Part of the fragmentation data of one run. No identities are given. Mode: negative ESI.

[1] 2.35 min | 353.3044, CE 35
strong (>30%): 353.305
medium (5-30%): 216.204 221.231 188.008

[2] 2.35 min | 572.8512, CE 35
strong (>30%): 526.334 501.278 487.592 111.130 138.849

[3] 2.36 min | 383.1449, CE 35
strong (>30%): 173.407
medium (5-30%): 84.009 95.507 115.834 125.403 74.761 75.000 94.307 196.666 71.635 106.995 69.806

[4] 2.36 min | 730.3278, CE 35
strong (>30%): 684.435 462.288 552.340 158.976 100.934 594.383 586.907
medium (5-30%): 414.699 133.974 160.893 101.905 82.872 126.915 112.845

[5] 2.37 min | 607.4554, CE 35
strong (>30%): 607.454 313.239 501.483
medium (5-30%): 85.967 77.064 282.274 150.948

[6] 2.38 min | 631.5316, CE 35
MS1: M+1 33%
strong (>30%): 299.258
medium (5-30%): 389.407 541.763 402.428 421.976 477.546

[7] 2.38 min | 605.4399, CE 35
strong (>30%): 158.975 311.221 605.439 100.933 112.985 115.920
medium (5-30%): 267.232 320.954 102.915 494.815 485.510 77.006 316.230 439.772

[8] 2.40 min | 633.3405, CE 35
strong (>30%): 568.502 158.974 538.525 139.184

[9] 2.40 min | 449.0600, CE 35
strong (>30%): 225.006 227.003 244.887
medium (5-30%): 387.981 172.210 211.906

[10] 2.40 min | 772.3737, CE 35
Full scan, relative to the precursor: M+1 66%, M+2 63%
strong (>30%): 158.975 594.381 115.920 462.285 340.784 100.933 313.174 582.765 189.973
medium (5-30%): 176.924 141.864 109.045 100.014 113.917 96.106

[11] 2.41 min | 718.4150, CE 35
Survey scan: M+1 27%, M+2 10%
strong (>30%): 674.907 649.275 225.084 195.785 385.736 230.910 93.098 83.902 173.846 273.012 106.892 96.900

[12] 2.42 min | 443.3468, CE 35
strong (>30%): 102.956 238.870 260.881 112.985 231.918 301.086 245.196 417.478 258.784 273.020 191.078 86.931 315.370 245.974 128.106 91.078

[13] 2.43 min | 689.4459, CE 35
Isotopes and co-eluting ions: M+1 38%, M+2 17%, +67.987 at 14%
strong (>30%): 113.060 277.128
medium (5-30%): 643.387 609.415 641.232 251.796 536.938 311.697 653.400

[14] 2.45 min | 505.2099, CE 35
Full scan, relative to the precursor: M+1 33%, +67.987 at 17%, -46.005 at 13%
strong (>30%): 441.193
weak (<5%): 459.203 259.081 441.158 459.310

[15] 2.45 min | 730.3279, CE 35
strong (>30%): 462.288 684.436 552.339 594.387
medium (5-30%): 100.933 158.976 375.240 206.122 440.512 698.141 541.221 293.346

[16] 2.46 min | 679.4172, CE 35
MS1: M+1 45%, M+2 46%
strong (>30%): 679.417
medium (5-30%): 113.060 616.724 180.116 180.005 603.452 129.052 160.046 110.032

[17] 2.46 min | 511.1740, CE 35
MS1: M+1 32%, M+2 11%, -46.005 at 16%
strong (>30%): 333.072 465.169 315.061
medium (5-30%): 102.956 238.930 306.917 112.985 229.000 225.999 228.013 409.971 158.975 222.062 356.843 187.010

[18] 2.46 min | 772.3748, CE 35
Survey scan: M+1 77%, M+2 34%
strong (>30%): 594.381 462.284 100.933 158.974 115.920 391.945
medium (5-30%): 287.704 324.025 132.126 96.905

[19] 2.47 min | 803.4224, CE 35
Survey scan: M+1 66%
strong (>30%): 158.974 100.933 256.767 115.920 216.939 172.839 132.135 115.077

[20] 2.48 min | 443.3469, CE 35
strong (>30%): 102.956 260.881 328.868 110.975 112.902 236.818 199.810 147.981 144.176 375.698 267.023 183.232

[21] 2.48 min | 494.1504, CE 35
strong (>30%): 173.407 227.003 147.316 147.305
medium (5-30%): 441.195 147.325 147.297 225.006 349.632 147.288 276.650 175.728 77.342 124.687 77.274 73.729

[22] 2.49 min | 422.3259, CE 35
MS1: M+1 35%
strong (>30%): 244.010 376.106
medium (5-30%): 242.249 364.043 94.873 186.191 104.031 84.014 150.851 86.000 169.901

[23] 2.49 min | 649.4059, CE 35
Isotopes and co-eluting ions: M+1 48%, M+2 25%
strong (>30%): 649.407
medium (5-30%): 506.611 538.719 84.968 392.693 153.120 260.784 550.740 144.837 111.878 362.171 158.976 343.751

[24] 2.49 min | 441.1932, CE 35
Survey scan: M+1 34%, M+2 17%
strong (>30%): 441.194 304.912
medium (5-30%): 174.955 302.818 343.857 150.894 258.215 66.050

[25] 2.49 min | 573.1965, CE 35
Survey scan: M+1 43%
strong (>30%): 112.985
medium (5-30%): 214.996 131.086 342.691 119.056 301.166 183.182 149.928

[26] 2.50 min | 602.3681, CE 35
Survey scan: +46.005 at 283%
strong (>30%): 303.232 539.204 127.934 365.199 94.047 93.870

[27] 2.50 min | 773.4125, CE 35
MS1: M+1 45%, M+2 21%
strong (>30%): 158.975 100.933 595.383 115.920 727.478
medium (5-30%): 463.287 213.752 163.991 392.264 137.921 169.199 199.162 133.176 118.039 130.857 125.872 103.068 95.123

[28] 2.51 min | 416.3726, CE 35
strong (>30%): 84.009 129.920 295.068 257.159 204.960 210.237 261.891
medium (5-30%): 120.995 177.127

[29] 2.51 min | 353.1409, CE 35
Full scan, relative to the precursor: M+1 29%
strong (>30%): 353.141 116.928
medium (5-30%): 99.925 133.134 67.973 68.092 60.051 68.985 138.145 200.108

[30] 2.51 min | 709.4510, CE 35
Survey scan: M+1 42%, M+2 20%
strong (>30%): 709.456
medium (5-30%): 691.441 180.920 633.253 135.829 174.957 206.127 214.141

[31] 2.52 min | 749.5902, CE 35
strong (>30%): 641.484 612.164 365.992 542.487 391.704 279.909 518.968 596.456 284.136 474.451 148.820 152.194

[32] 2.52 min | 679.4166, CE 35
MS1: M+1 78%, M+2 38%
strong (>30%): 679.418
medium (5-30%): 426.985 277.128 108.972 141.869 526.169 119.096 132.003 130.952

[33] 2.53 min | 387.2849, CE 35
strong (>30%): 341.305
medium (5-30%): 281.285 260.872 182.141 328.311 131.953 81.097 341.061 188.775

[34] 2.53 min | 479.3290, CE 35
strong (>30%): 479.328
medium (5-30%): 113.060 220.837 433.331 163.809 78.959 104.003 126.861 471.288 142.112 250.821 273.834 267.122 198.049 368.731

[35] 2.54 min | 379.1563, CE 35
strong (>30%): 174.955 146.960
medium (5-30%): 242.942 379.157 116.928
weak (<5%): 115.856 123.100 107.983

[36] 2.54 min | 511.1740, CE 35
strong (>30%): 333.072 465.168 315.061
medium (5-30%): 245.011 225.998 102.956 217.017 238.930 247.998 356.792 154.120 141.087 236.212 248.988

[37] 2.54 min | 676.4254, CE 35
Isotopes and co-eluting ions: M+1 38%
strong (>30%): 173.408 147.311
medium (5-30%): 147.320 147.292 147.330 147.302 238.160 428.213 343.580 136.782 147.339 147.284 207.644 177.550 102.455 205.702

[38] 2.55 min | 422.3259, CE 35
strong (>30%): 244.009 376.105 225.999
medium (5-30%): 350.237 67.061 89.024 216.277 137.886 192.122

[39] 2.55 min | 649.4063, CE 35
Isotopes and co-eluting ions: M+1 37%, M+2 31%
strong (>30%): 649.408
medium (5-30%): 432.203 280.250 166.161 232.145 87.924 137.132 102.954

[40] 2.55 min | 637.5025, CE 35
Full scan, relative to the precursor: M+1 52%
strong (>30%): 637.503
medium (5-30%): 355.249 633.503 414.243 185.848 102.903 170.119 188.909

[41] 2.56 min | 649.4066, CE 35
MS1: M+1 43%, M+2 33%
strong (>30%): 174.955 393.391 594.400 280.236 591.432 493.278 307.320 215.995 309.967

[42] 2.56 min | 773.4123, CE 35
strong (>30%): 158.974 100.933 595.382 115.920 463.285 330.319
medium (5-30%): 674.874 695.355 652.216 289.772 450.518 449.869 451.699 273.313 550.782 142.994 121.073 118.145 97.979

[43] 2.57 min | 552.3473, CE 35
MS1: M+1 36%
strong (>30%): 112.985
medium (5-30%): 253.216 506.290 464.360 400.271 384.314 310.121 485.499 545.834 423.469 492.290 284.306

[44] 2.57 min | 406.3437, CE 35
strong (>30%): 332.268 382.426 114.094 128.087 72.045

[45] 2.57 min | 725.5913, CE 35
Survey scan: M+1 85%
strong (>30%): 279.233
medium (5-30%): 184.902 128.141 103.010 139.019 83.065

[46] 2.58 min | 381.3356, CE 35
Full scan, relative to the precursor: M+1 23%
strong (>30%): 381.336
medium (5-30%): 176.900 260.871 363.323 138.005
weak (<5%): 235.801 158.172

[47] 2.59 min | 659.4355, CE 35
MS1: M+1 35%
strong (>30%): 481.298 613.394 113.060 480.296
medium (5-30%): 247.117 376.239 375.237 463.289 462.283 595.384 127.901
weak (<5%): 105.977 390.028 385.663 145.030 228.254 181.057 198.829

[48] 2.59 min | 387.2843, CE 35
strong (>30%): 341.305 140.157 295.063 207.064 174.080 81.048

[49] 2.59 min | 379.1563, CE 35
strong (>30%): 174.955 146.960
medium (5-30%): 379.157 242.943 116.928 99.925 100.933
weak (<5%): 188.225 76.012

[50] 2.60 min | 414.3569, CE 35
strong (>30%): 391.898 95.965 112.152 71.054

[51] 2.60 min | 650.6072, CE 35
strong (>30%): 279.232 419.350
medium (5-30%): 421.358 174.955 444.416 587.656 345.309

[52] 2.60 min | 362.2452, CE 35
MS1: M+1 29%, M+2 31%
strong (>30%): 61.988
medium (5-30%): 353.220 78.948 143.954 82.030 70.955 161.842

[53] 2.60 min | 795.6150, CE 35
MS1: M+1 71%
strong (>30%): 419.351
medium (5-30%): 684.932 654.557 362.734 330.810 415.462 172.079
weak (<5%): 131.035 112.986

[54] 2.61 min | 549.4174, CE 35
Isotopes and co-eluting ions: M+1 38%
strong (>30%): 549.417
medium (5-30%): 420.353 487.493 291.159 127.927 152.041

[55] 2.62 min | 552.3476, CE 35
strong (>30%): 492.343 112.985 253.181 427.051 509.035 162.128 370.144 464.360 87.008 200.884 341.144
medium (5-30%): 312.215 78.930 138.982

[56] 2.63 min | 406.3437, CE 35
strong (>30%): 332.269 174.131 68.000 158.015 182.199 169.892
medium (5-30%): 400.006 77.922

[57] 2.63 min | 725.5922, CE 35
strong (>30%): 279.233
medium (5-30%): 175.813 116.868 394.060 506.561 116.900

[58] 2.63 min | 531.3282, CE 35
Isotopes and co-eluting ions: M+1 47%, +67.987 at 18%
strong (>30%): 419.351
medium (5-30%): 174.955 280.261
weak (<5%): 316.767 514.406 364.103 447.873 420.421

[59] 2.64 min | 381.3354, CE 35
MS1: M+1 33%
strong (>30%): 381.336
medium (5-30%): 244.887 176.900 358.116 88.913 88.892 97.004 192.224 226.131 357.743 307.772

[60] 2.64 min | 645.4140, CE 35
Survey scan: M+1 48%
strong (>30%): 557.398
medium (5-30%): 449.340 87.008 542.372 448.333 124.891 304.914 80.097
weak (<5%): 269.786 537.392 80.940 252.250 231.887 113.107 142.928 86.998 343.314

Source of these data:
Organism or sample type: Homo sapiens
MS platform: Obitrap ID-X Tribrid
Study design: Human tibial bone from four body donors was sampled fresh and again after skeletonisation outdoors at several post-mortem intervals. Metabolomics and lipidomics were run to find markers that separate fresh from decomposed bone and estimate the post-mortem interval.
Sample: time: 790 days post-mortem; clinical group: deceased body donor; material: tibial bone; decomposition stage: Skeletonised; method: HILIC, negative ESI, metabolomics
Study: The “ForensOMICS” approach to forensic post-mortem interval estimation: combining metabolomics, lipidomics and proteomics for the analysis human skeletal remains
